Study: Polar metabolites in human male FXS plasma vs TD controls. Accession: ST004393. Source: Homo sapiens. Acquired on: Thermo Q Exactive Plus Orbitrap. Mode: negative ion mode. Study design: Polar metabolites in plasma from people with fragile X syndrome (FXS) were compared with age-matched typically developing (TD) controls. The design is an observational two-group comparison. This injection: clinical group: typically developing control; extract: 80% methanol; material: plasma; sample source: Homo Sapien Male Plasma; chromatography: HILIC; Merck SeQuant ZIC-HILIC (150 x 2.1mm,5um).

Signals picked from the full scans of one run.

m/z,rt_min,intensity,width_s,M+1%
104.024,4.15,1.3e5,22,-
137.046,4.15,1.2e5,16,-
141.066,4.15,1.1e5,50,-
100.998,4.15,1.1e5,6,-
117.045,4.15,1.1e5,30,-
175.024,4.15,1.1e5,83,-
180.077,4.15,1.1e5,17,-
190.061,4.15,9.9e4,19,-
170.046,4.15,9.6e4,23,-
149.082,4.15,9.5e4,6,-
187.073,4.15,9.3e4,11,-
123.030,4.15,9.2e4,10,-
94.040,4.15,8.8e4,9,-
149.054,4.15,8.8e4,6,-
73.016,4.15,8.5e4,9,-
119.043,4.15,8.0e4,22,-
217.084,4.15,7.8e4,6,-
153.066,4.15,7.2e4,20,-
160.070,4.15,7.2e4,10,-
227.997,4.17,3.8e5,11,5
139.014,4.17,7.0e4,10,-
152.034,4.20,1.1e5,60,-
95.060,4.20,8.6e4,16,-
215.056,4.20,7.9e4,26,-
220.101,4.22,5.1e5,20,17
189.033,4.22,2.1e5,20,-
211.061,4.22,1.2e5,32,-
201.089,4.22,1.2e5,17,-
137.071,4.22,1.1e5,23,-
126.018,4.22,9.4e4,24,-
208.061,4.22,8.2e4,14,-
314.056,4.22,8.1e4,22,-
92.032,4.22,7.8e4,19,-
293.891,4.22,7.2e4,36,-
194.905,4.24,6.9e5,93,-
239.140,4.24,2.6e5,156,-
310.902,4.24,2.1e5,40,-
156.943,4.24,1.5e5,46,-
92.974,4.27,8.6e5,14,-
132.011,4.27,4.8e5,13,-
305.978,4.27,1.7e5,13,-
155.045,4.27,1.4e5,42,-
286.912,4.27,1.2e5,40,-
168.049,4.27,9.6e4,95,-
170.081,4.27,7.9e4,23,-
168.066,4.27,7.3e4,9,-
131.035,4.29,6.9e5,6,-
94.971,4.29,3.3e5,17,-
174.961,4.29,7.4e4,19,-
253.108,4.29,7.2e4,27,-
303.072,4.32,4.5e5,19,-
160.061,4.32,4.3e5,20,-
208.934,4.32,2.8e5,77,-
272.883,4.32,9.3e4,89,-
103.002,4.32,8.2e4,24,-
180.041,4.34,2.4e5,29,-
195.033,4.34,1.6e5,14,-
210.931,4.34,1.3e5,34,-
112.970,4.34,1.0e5,10,-
79.956,4.36,1.7e5,30,-
155.001,4.36,1.1e5,10,-
160.006,4.36,9.0e4,11,-
169.051,4.39,1.5e5,14,-
201.089,4.39,9.4e4,16,-
172.051,4.39,9.4e4,14,-
115.014,4.39,8.8e4,6,-
207.088,4.39,8.5e4,16,-
100.998,4.39,7.9e4,6,-
215.104,4.39,7.7e4,9,-
84.027,4.39,7.2e4,6,-
134.972,4.39,7.2e4,20,-
224.056,4.41,1.5e5,7,-
110.957,4.41,1.3e5,10,-
150.041,4.41,1.0e5,20,-
369.083,4.41,9.7e4,10,16
178.073,4.41,7.3e4,14,-
392.069,4.42,7.5e4,16,-
221.030,4.44,3.4e5,10,-
292.892,4.44,3.1e5,38,-
233.924,4.44,1.8e5,31,-
219.088,4.44,9.8e4,49,-
164.034,4.44,9.1e4,6,-
221.005,4.44,7.9e4,7,-
472.973,4.44,7.3e4,13,22
129.018,4.46,4.1e5,24,-
100.984,4.46,1.0e5,167,-
126.027,4.46,8.3e4,13,-
188.093,4.46,7.9e4,7,-
143.070,4.46,7.8e4,13,-
187.097,4.46,7.7e4,13,-
135.970,4.48,4.0e5,139,-
123.901,4.48,2.3e5,6,-
313.931,4.48,1.7e5,4,-
144.102,4.48,7.4e4,9,-
221.082,4.48,7.0e4,4,-
174.055,4.51,1.9e5,16,-
94.976,4.51,8.0e4,7,-
311.077,4.51,7.4e4,20,-
139.039,4.51,7.0e4,16,-
194.045,4.53,8.7e5,17,8
